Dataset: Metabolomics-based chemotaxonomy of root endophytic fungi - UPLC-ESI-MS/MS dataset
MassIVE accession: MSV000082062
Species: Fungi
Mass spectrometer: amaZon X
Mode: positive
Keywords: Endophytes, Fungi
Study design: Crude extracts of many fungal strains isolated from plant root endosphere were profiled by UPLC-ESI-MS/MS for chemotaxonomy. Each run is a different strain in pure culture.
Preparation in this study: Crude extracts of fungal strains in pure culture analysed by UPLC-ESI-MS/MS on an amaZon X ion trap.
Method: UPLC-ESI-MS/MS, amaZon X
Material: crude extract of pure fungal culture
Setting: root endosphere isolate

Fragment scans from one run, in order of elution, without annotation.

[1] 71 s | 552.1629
strong (>30%): 386.017 387.023
medium (5-30%): 387.978

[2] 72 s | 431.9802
strong (>30%): 266.942 386.000
medium (5-30%): 264.973 267.908 383.956 386.975

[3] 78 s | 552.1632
strong (>30%): 385.992 386.998
medium (5-30%): 388.010

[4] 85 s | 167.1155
strong (>30%): 147.056
medium (5-30%): 125.017 137.053 149.032 151.035

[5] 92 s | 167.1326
strong (>30%): 124.000 136.996 147.119 147.990 150.080
medium (5-30%): 109.895 146.835

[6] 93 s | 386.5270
strong (>30%): 344.001 357.993 358.892 367.020 367.960 368.918 369.160 384.996
medium (5-30%): 341.052 368.185

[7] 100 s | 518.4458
strong (>30%): 325.181 343.211 353.169 371.188 500.209
medium (5-30%): 344.113 354.182 456.227 482.270 501.217

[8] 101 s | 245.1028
strong (>30%): 120.071 217.029
medium (5-30%): 121.155 164.964 197.043 201.237 203.070 215.073 226.976 229.021

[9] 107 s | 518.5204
strong (>30%): 325.214 343.194 353.163 371.192 500.196
medium (5-30%): 240.099 326.189 344.121 456.176 501.209

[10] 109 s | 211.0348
strong (>30%): 141.144 164.978 183.161 190.957 191.990
medium (5-30%): 124.990 155.205 168.900 179.803 192.922

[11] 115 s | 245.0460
strong (>30%): 120.066 165.029 217.062
medium (5-30%): 165.960 201.870 202.897 214.806 215.183 226.017 227.007

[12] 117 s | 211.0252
strong (>30%): 148.992 192.958
medium (5-30%): 121.114 164.082 165.096 177.042 181.111 191.929 193.119 193.957
